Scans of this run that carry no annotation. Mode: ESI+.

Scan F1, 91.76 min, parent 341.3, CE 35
Peak m/z	Rel. Int.
109.0	3.6
123.1	2.4
161.1	2.5
249.2	3.0
301.2	4.0
307.1	6.1
325.2	100.0

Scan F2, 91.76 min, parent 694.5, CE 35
Peak m/z	Rel. Int.
607.3	7.3
663.3	100.0

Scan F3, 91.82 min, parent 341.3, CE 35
Peak m/z	Rel. Int.
121.1	2.3
135.1	2.2
142.9	3.8
169.0	3.1
173.0	3.5
187.0	3.3
229.0	2.1
247.2	5.4
295.2	2.3
305.2	3.8
313.0	2.5
323.2	100.0
325.2	2.3

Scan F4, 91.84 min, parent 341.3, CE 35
Peak m/z	Rel. Int.
109.0	3.7
110.9	2.2
175.0	2.3
249.2	3.2
301.2	2.4
307.2	5.4
325.2	100.0

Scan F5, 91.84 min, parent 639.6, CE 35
Peak m/z	Rel. Int.
244.3	15.1
249.2	13.3
271.0	14.4
333.3	11.9
359.1	10.4
369.4	11.6
371.2	13.1
383.9	10.8
389.3	95.8
390.9	10.9
407.1	40.7
431.3	12.5
467.4	12.4
489.3	13.8
593.2	17.9
605.2	19.5
611.5	36.6
621.3	100.0

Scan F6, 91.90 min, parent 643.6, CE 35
Peak m/z	Rel. Int.
247.5	4.4
291.4	6.9
308.0	4.8
318.3	6.0
335.3	100.0
336.3	17.2
372.0	11.8
383.2	4.8
436.9	6.7
457.2	4.8
469.4	4.4
495.6	6.0
515.8	5.8
564.9	4.4
597.4	10.2
607.0	6.0
612.1	6.6
625.2	30.1

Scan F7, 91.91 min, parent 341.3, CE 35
Peak m/z	Rel. Int.
123.0	3.6
137.0	2.1
175.0	3.6
301.1	4.3
307.2	5.0
325.2	100.0

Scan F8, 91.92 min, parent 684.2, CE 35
Peak m/z	Rel. Int.
207.1	3.2
221.0	4.2
267.1	3.6
281.1	3.3
325.1	11.1
341.0	53.9
355.2	23.8
358.9	5.0
429.0	100.0
445.1	2.9
584.4	2.7
625.2	2.1
643.1	2.1
665.5	6.1
666.3	3.8
666.9	4.9
667.8	2.1

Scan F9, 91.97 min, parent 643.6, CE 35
Peak m/z	Rel. Int.
300.0	12.3
302.4	16.3
335.4	100.0
336.4	38.9
381.3	26.1
435.3	16.8
444.6	12.5
455.2	30.6
462.9	23.8
517.4	13.0
525.2	15.8
585.3	31.8
607.8	36.8
625.2	56.2
626.1	27.3
627.2	15.8
629.2	19.7
643.4	16.5

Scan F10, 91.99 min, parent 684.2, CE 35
Peak m/z	Rel. Int.
267.0	6.0
281.0	4.2
325.2	7.3
341.0	48.7
355.1	22.1
358.2	2.7
358.9	4.9
371.1	3.3
429.0	100.0
445.0	2.5
489.0	2.1
552.9	2.0
639.4	2.1
665.1	4.2
665.8	3.1
666.5	4.5

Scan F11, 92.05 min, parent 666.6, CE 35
Peak m/z	Rel. Int.
398.6	22.9
429.0	21.9
447.6	23.1
451.4	29.2
470.7	26.4
506.2	22.3
520.1	33.8
547.4	23.9
554.2	35.7
577.1	20.7
607.3	24.2
609.8	22.8
610.4	19.8
620.5	24.3
630.0	21.4
632.6	18.9
635.4	19.6
648.5	100.0

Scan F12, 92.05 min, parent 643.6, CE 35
Peak m/z	Rel. Int.
279.0	21.7
325.1	19.3
335.2	100.0
336.4	88.2
355.5	23.8
369.4	27.1
380.3	21.7
393.7	20.0
458.2	17.5
477.2	20.1
509.1	19.3
513.0	38.1
553.5	21.7
585.7	27.3
598.5	21.3
607.4	44.2
624.8	50.8
625.5	82.8

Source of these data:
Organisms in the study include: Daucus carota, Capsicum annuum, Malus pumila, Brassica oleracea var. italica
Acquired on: LTQ-FT (Thermo Fisher Scientific)
This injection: isolate: KDRI2022_SE62_KP012; tissue: peeled bulb; organism: Allium cepa
Data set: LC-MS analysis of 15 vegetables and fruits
